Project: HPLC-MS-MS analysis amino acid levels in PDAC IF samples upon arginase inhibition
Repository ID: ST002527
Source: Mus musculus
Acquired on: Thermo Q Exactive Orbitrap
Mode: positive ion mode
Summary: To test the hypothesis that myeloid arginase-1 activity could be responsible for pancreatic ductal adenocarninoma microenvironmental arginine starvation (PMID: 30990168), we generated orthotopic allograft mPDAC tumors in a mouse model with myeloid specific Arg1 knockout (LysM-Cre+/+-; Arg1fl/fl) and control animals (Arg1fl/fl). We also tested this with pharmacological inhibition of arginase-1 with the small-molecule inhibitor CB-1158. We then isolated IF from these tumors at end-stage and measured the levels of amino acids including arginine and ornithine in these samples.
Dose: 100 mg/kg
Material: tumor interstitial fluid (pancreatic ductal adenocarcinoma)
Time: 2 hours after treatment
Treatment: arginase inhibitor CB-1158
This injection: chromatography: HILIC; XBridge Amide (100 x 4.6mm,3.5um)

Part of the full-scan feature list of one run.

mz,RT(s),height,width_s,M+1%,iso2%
341.0664,441,1.0e5,14,-,-
262.1357,441,1.0e5,8,-,-
147.1618,441,9.7e4,10,-,-
69.0698,441,9.5e4,7,-,-
89.1072,441,9.1e4,24,-,-
237.0863,441,8.6e4,8,-,-
130.0973,441,8.3e4,7,-,-
102.0911,441,8.2e4,40,-,-
375.0974,441,7.1e4,17,-,-
244.2491,441,4.5e4,7,-,-
216.2200,441,4.4e4,7,-,-
278.1132,442,1.5e5,11,-,-
73.0760,442,6.6e4,7,-,-
198.2086,442,5.2e4,8,-,-
183.0826,444,8.2e5,8,-,-
192.0393,444,6.1e5,7,-,-
319.0101,444,5.3e5,19,-,-
214.9478,444,5.1e5,7,-,-
176.0655,444,4.0e5,8,-,-
260.0526,444,3.8e5,8,-,-
223.2727,444,3.3e5,13,-,-
199.9987,444,2.9e5,36,-,-
244.0790,444,2.6e5,11,-,-
230.9215,444,2.5e5,9,-,-
208.0132,444,2.4e5,7,-,-
155.0102,444,2.4e5,7,-,-
112.1119,444,2.4e5,13,-,-
242.0524,444,2.2e5,17,-,-
192.1016,444,2.1e5,9,-,-
221.0917,444,1.8e5,8,-,-
210.2664,444,1.8e5,10,-,-
204.0864,444,1.7e5,14,-,-
218.0332,444,1.5e5,25,-,-
182.0262,444,1.4e5,11,-,-
300.0950,444,1.3e5,7,-,-
222.0966,444,1.1e5,20,-,-
127.1228,444,1.1e5,40,-,-
204.2199,444,1.0e5,23,-,-
139.8870,444,1.0e5,10,-,-
303.2018,444,8.7e4,6,-,-
121.0396,444,8.3e4,10,-,-
172.1191,444,8.2e4,23,-,-
158.9958,444,8.2e4,28,-,-
75.0755,444,7.5e4,42,-,-
363.0476,444,7.2e4,11,-,-
152.9747,444,6.9e4,6,-,-
123.0842,444,5.8e4,17,-,-
139.9144,444,5.7e4,18,-,-
227.2225,445,6.8e5,24,-,-
166.9504,445,5.2e5,14,-,-
198.9739,445,2.9e5,9,-,-
81.9877,445,2.8e5,34,-,-
206.0771,445,2.7e5,28,-,-
94.9295,445,1.6e5,23,-,-
122.9243,445,1.6e5,17,-,-
183.1580,445,1.5e5,13,-,-
322.0538,445,1.3e5,7,-,-
190.1546,445,1.1e5,10,-,-
141.1383,445,9.4e4,10,-,-
90.9766,445,8.6e4,20,-,-
246.2301,445,8.1e4,17,-,-
156.1388,445,7.6e4,11,-,-
172.1522,445,6.2e4,17,-,-
147.1125,445,6.0e4,11,-,-
131.0894,445,5.7e4,10,-,-
325.0178,445,5.5e4,16,-,-
340.9915,445,4.6e4,14,-,-
115.0865,447,5.3e5,16,-,-
216.1702,447,2.2e5,7,-,-
398.1630,447,2.1e5,10,-,-
78.9555,447,1.9e5,21,-,-
106.9504,447,9.7e4,17,-,-
415.2096,447,9.2e4,13,-,-
157.0712,448,7.2e5,8,-,-
158.1172,448,6.9e5,10,10,-
284.0983,448,2.9e5,10,-,-
151.0576,448,1.8e5,8,-,-
157.0641,448,1.8e5,8,-,-
255.1839,448,1.8e5,7,-,-
314.0603,448,1.6e5,7,-,-
238.0621,448,1.5e5,8,-,-
252.9718,448,1.0e5,16,-,-
262.9812,448,1.0e5,17,-,-
392.1495,448,1.0e5,9,-,-
248.0257,448,1.0e5,6,-,-
219.0972,448,9.1e4,10,-,-
267.9544,448,8.4e4,8,-,-
108.0596,448,7.8e4,7,-,-
333.0219,448,6.9e4,6,-,-
186.0756,448,4.7e4,11,-,-
409.1820,448,3.6e4,10,-,-
200.0356,449,9.4e5,8,-,-
177.1366,449,6.4e5,8,-,-
162.0757,449,5.9e5,10,-,-
209.9957,449,5.0e5,10,-,-
155.0747,449,4.8e5,10,-,-
231.9834,449,4.4e5,10,-,-
237.9784,449,4.3e5,23,-,-
194.0219,449,4.1e5,10,-,-
140.0442,449,3.2e5,10,-,-
218.9428,449,3.2e5,20,-,-
114.8926,449,3.2e5,38,-,-
98.9186,449,3.1e5,20,-,-
260.0439,449,2.5e5,21,-,-
146.0185,449,2.5e5,23,-,-
196.9519,449,2.4e5,23,-,-
263.2437,449,2.4e5,8,-,-
362.3115,449,2.4e5,7,-,-
157.0783,449,2.4e5,11,-,-
320.3008,449,2.3e5,7,-,-
107.0651,449,2.3e5,8,-,-
254.0396,449,1.9e5,10,-,-
317.0476,449,1.7e5,8,-,-
200.9963,449,1.7e5,33,-,-
166.0512,449,1.6e5,27,-,-
291.9955,449,1.6e5,11,-,-
295.0659,449,1.4e5,10,-,-
276.0221,449,1.3e5,7,-,-
273.9683,449,1.3e5,8,-,-
298.0123,449,1.2e5,8,-,-
258.1696,449,9.7e4,19,-,-
170.8541,449,9.5e4,36,-,-
289.9418,449,9.4e4,10,-,-
373.9981,449,9.3e4,8,-,-
191.1749,449,9.2e4,8,-,-
118.6880,449,9.0e4,6,-,-
111.0589,449,7.8e4,7,-,-
60.0573,449,6.8e4,36,-,-
63.0173,449,6.7e4,10,-,-
183.0242,449,6.3e4,20,-,-
202.1546,451,4.3e5,8,-,-
332.3010,451,1.5e5,7,-,-
166.1070,451,1.4e5,8,-,-
364.2444,451,1.3e5,8,-,-
157.0391,451,1.1e5,10,-,-
276.0750,451,1.0e5,11,-,-
181.0944,451,9.2e4,6,-,-
151.0554,451,7.5e4,9,-,-
259.0597,451,7.5e4,20,-,-
300.1201,451,7.3e4,8,-,-
259.2397,451,6.1e4,11,-,-
199.0387,452,6.3e5,28,-,-
118.0415,452,6.3e5,7,-,-
118.1322,452,5.8e5,7,-,-
182.0314,452,5.3e5,28,-,-
118.0787,452,5.2e5,6,-,-
199.0009,452,4.6e5,30,-,-
183.0612,452,3.7e5,27,-,-
216.0539,452,3.1e5,10,-,-
225.0715,452,2.8e5,30,-,-
257.0803,452,2.6e5,10,-,-
180.9779,452,2.5e5,23,-,-
222.0707,452,2.4e5,10,-,-
185.0209,452,1.8e5,31,-,-
294.9286,452,1.6e5,20,-,-
244.1108,452,1.6e5,8,-,-
238.0446,452,1.5e5,8,-,-
225.9697,452,1.4e5,11,-,-
160.9010,452,1.1e5,20,-,-
182.0577,452,1.0e5,8,-,-
374.3118,452,1.0e5,8,-,-
224.0875,452,1.0e5,30,-,-
124.0239,452,9.8e4,13,-,-
214.0003,452,8.4e4,6,-,-
96.0442,452,8.1e4,44,-,-
152.9349,452,7.8e4,6,-,-
314.0306,452,7.6e4,11,-,-
360.9575,452,6.3e4,8,-,-
225.1887,452,4.1e4,21,-,-
118.0919,454,8.5e5,7,11,108
118.0989,454,2.3e5,11,-,-
184.0451,454,2.0e5,31,-,-
240.1087,454,1.9e5,11,-,-
118.0953,454,1.9e5,8,-,-
298.0568,454,1.4e5,8,-,-
145.0975,454,1.2e5,10,-,-
136.9609,454,1.1e5,8,-,-
284.9715,454,7.0e4,10,-,-
204.1106,455,3.7e5,14,-,-
202.9688,455,3.4e5,18,-,-
104.1179,455,3.0e5,11,-,-
61.0286,455,2.3e5,64,-,-
240.0651,455,1.7e5,27,-,-
122.9642,455,9.9e4,21,-,-
69.0447,455,9.5e4,35,-,-
192.0240,455,7.5e4,7,-,-
104.1018,456,6.4e5,10,-,-
321.2012,456,6.0e5,9,16,-
247.2012,456,5.5e5,10,-,-
104.1136,456,3.7e5,13,-,-
278.9550,456,3.1e5,14,-,-
222.1829,456,3.0e5,9,-,-
138.9381,456,2.8e5,21,-,-
245.1491,456,2.6e5,18,18,-
186.9950,456,2.5e5,14,-,-
207.9977,456,1.4e5,10,-,-
104.0917,456,1.1e5,10,-,-
234.9167,456,1.0e5,21,-,-
297.9903,456,7.3e4,17,-,-
200.0417,456,6.0e4,6,-,-
204.1306,458,8.7e5,11,-,-
148.1137,458,5.6e5,24,-,-
167.0314,458,2.6e5,11,-,-
205.9610,458,1.4e5,7,-,-
104.6032,458,1.3e5,9,-,-
147.1172,458,1.3e5,17,-,-
201.0261,458,1.2e5,28,-,-
252.0458,459,4.4e5,9,-,-
236.0717,459,4.1e5,9,-,-
189.9873,459,2.7e5,9,-,-
183.0052,459,2.6e5,11,-,-
324.0813,459,2.2e5,9,-,-
290.0759,459,1.6e5,7,-,-
60.0807,459,1.5e5,7,-,-
308.1075,459,1.4e5,9,-,-
174.0135,459,1.4e5,6,-,-
257.9925,459,1.1e5,9,-,-
206.0271,459,9.6e4,20,-,-
302.0899,459,8.6e4,9,-,-
343.1167,459,8.3e4,10,-,-
328.0317,459,6.6e4,6,-,-
188.1279,459,6.1e4,23,-,-
268.0196,461,2.2e5,9,-,-
85.0277,461,2.2e5,8,-,-
189.0866,461,1.9e5,10,-,-
407.2373,461,1.8e5,8,-,-
233.1345,461,1.8e5,8,-,-
123.0845,461,6.9e4,10,-,-
178.0237,462,7.4e5,8,-,-
130.0673,462,7.2e5,11,-,-
162.0499,462,6.5e5,8,-,-
205.1206,462,4.5e5,10,-,-
184.0377,462,4.1e5,8,-,-
168.0638,462,3.7e5,7,-,-
123.0440,462,3.0e5,11,-,-
193.9979,462,2.8e5,7,-,-
194.1123,462,2.7e5,11,-,-
104.1365,462,2.5e5,18,-,-
103.6138,462,2.3e5,4,-,-
176.0105,462,1.6e5,6,-,-
173.0813,462,1.4e5,13,-,-
205.4885,462,1.4e5,8,-,-
244.2014,462,1.4e5,7,-,-
104.1824,462,1.3e5,23,-,-
200.0117,462,1.3e5,7,-,-
332.9552,462,1.3e5,9,-,-
119.0489,462,1.2e5,10,-,-
227.0422,462,1.0e5,8,-,-
280.0486,462,8.8e4,6,-,-
185.0916,462,6.2e4,11,-,-
169.9856,464,9.3e5,8,-,-
159.1125,464,7.9e5,120,-,-
104.0949,464,4.3e5,21,-,-
204.2257,464,4.0e5,13,-,-
127.0757,464,4.0e5,11,-,-
165.1263,464,2.2e5,11,-,-
310.9734,464,2.2e5,7,-,-
144.0960,464,2.0e5,13,-,-
420.0140,464,1.8e5,9,-,-
147.0439,464,1.6e5,8,-,-
294.9995,464,1.6e5,4,-,-
104.1167,464,1.5e5,16,-,-
204.0167,464,1.5e5,14,-,-
316.1190,464,1.0e5,6,-,-
160.0365,464,7.7e4,6,-,-
74.0236,464,5.8e4,8,-,-
307.0953,465,5.6e5,9,-,-
411.1168,465,2.3e5,10,-,-
435.9881,465,1.9e5,6,-,-
332.2202,465,1.2e5,6,-,-
203.9314,465,1.2e5,20,-,-
76.0878,465,1.0e5,16,-,-
286.9978,465,9.8e4,6,-,-
251.1100,465,7.9e4,6,-,-
326.9477,465,7.1e4,7,-,-
493.1292,466,8.3e5,7,20,-
246.0216,466,7.5e5,16,-,-
330.0092,466,5.1e5,13,-,-
168.0435,466,3.7e5,10,-,-
118.0826,466,3.6e5,6,-,-
265.0160,466,2.2e5,13,-,-
204.9951,466,1.7e5,14,-,-
122.0932,466,1.4e5,11,-,-
368.1145,466,1.3e5,9,-,-
287.0478,466,8.7e4,14,-,-
248.1111,466,7.2e4,7,-,-
314.0316,466,6.5e4,7,-,-
273.0180,468,6.1e5,19,-,-
106.1133,468,3.3e5,20,-,-
198.0870,468,3.0e5,9,-,-
395.0235,468,2.8e5,11,-,-
125.3641,468,2.7e5,4,-,-
105.0735,468,2.5e5,6,-,-
149.0069,468,2.1e5,17,-,-
103.6127,468,2.0e5,17,-,-
165.9729,468,1.8e5,10,-,-
499.1422,468,1.5e5,7,-,-
245.0961,468,1.3e5,6,-,-
119.0160,468,1.2e5,7,-,-
457.5308,468,1.1e5,7,-,-
230.0439,468,9.9e4,17,-,-
264.0322,468,8.8e4,9,-,-
194.0476,468,8.7e4,9,-,-
126.0142,469,8.6e5,10,-,-
126.0307,469,4.3e5,11,-,-
144.0451,469,2.0e5,13,-,-
136.0422,469,1.5e5,13,-,-
332.5168,469,1.3e5,8,-,-
285.0821,469,9.8e4,8,-,-
66.0339,469,5.7e4,14,-,-
125.3657,471,6.9e5,4,-,-
126.6832,471,6.8e5,7,-,-
270.0093,471,3.8e5,9,-,-
104.6036,471,3.3e5,9,-,-
103.6140,471,3.2e5,6,-,-
252.0341,471,3.1e5,13,-,-
306.0482,471,2.3e5,10,-,-
288.9918,471,2.2e5,17,-,-
257.1160,471,1.6e5,14,-,-
119.0162,471,1.3e5,6,-,-
184.0749,471,1.3e5,13,-,-
168.0477,471,9.6e4,9,-,-
108.0068,471,7.0e4,11,-,-
219.1226,471,6.2e4,14,-,-
144.0478,472,1.9e5,11,-,-
295.1280,472,1.8e5,8,-,-
447.3455,472,1.5e5,14,-,-
264.1334,472,1.3e5,13,-,-
258.0752,472,1.2e5,8,-,-
164.9771,472,8.6e4,13,-,-
186.0541,472,7.9e4,10,-,-
62.7580,472,7.6e4,10,-,-
116.0757,474,6.0e5,13,-,-
133.0606,474,5.2e5,8,-,-
149.9994,474,3.6e5,19,-,-
185.0587,474,2.4e5,13,-,-
80.9635,474,2.2e5,13,-,-
115.0500,474,1.5e5,13,-,-
130.0217,474,1.4e5,11,-,-
493.1095,474,1.3e5,7,-,-
471.3531,474,1.1e5,13,-,-
116.0657,475,9.1e5,7,-,-
125.9712,475,9.1e5,14,-,-
117.0676,475,5.6e5,7,-,-
497.1273,475,4.3e5,10,-,-
125.9842,475,2.7e5,13,-,-
116.0557,475,2.6e5,9,-,-
116.0830,475,1.3e5,4,-,-
334.1390,475,1.0e5,5,-,-
76.0941,475,5.5e4,16,-,-
121.0872,476,9.1e5,7,-,-
491.1136,476,8.7e5,8,-,-
189.0300,476,4.9e5,20,-,-
126.0070,476,4.8e5,14,-,-
115.4900,476,1.7e5,6,-,-
116.6550,476,1.5e5,7,-,-
255.1008,476,1.2e5,7,-,-
392.1475,476,1.2e5,7,-,-
237.1472,476,1.1e5,7,-,-
249.0946,476,1.0e5,9,-,-
261.1439,478,4.6e5,9,-,-
163.1105,478,4.3e5,10,-,-
157.0969,478,4.2e5,12,-,-
388.0806,478,2.9e5,9,-,-
394.0943,478,2.7e5,7,-,-
419.3142,478,1.2e5,23,-,-
74.0721,478,1.1e5,13,-,-
404.0550,478,1.1e5,7,-,-
100.1119,478,1.1e5,72,-,-
366.0988,478,8.8e4,9,-,-
274.0591,478,5.2e4,14,-,-
176.0081,479,4.9e5,7,-,-
160.0341,479,4.2e5,7,-,-
182.0218,479,3.6e5,7,-,-
166.0481,479,2.6e5,7,-,-
435.9880,479,2.4e5,7,-,-
191.9819,479,1.5e5,9,-,-
84.0807,479,1.4e5,31,-,-
261.0784,479,1.1e5,10,-,-
420.0144,479,1.1e5,6,-,-
451.9621,479,1.1e5,6,-,-
214.0383,479,9.8e4,10,-,-
142.0860,479,9.1e4,16,-,-
163.1325,479,7.1e4,22,-,-
255.0648,481,1.8e5,12,-,-
122.1011,481,1.4e5,7,-,-
332.9553,481,1.1e5,6,-,-
348.9291,481,7.4e4,9,-,-
160.1160,481,6.7e4,22,-,-
281.0542,481,5.9e4,10,-,-
188.0703,481,5.5e4,16,-,-
147.1173,481,5.0e4,20,-,-
372.0713,481,3.9e4,6,-,-
331.9881,481,3.8e4,9,-,-
205.0678,482,4.6e5,10,-,-
104.0925,482,1.5e5,12,-,-
285.0130,482,1.5e5,9,-,-
177.1345,482,1.1e5,9,-,-
109.0758,482,1.1e5,14,-,-
221.0419,482,9.8e4,7,-,-
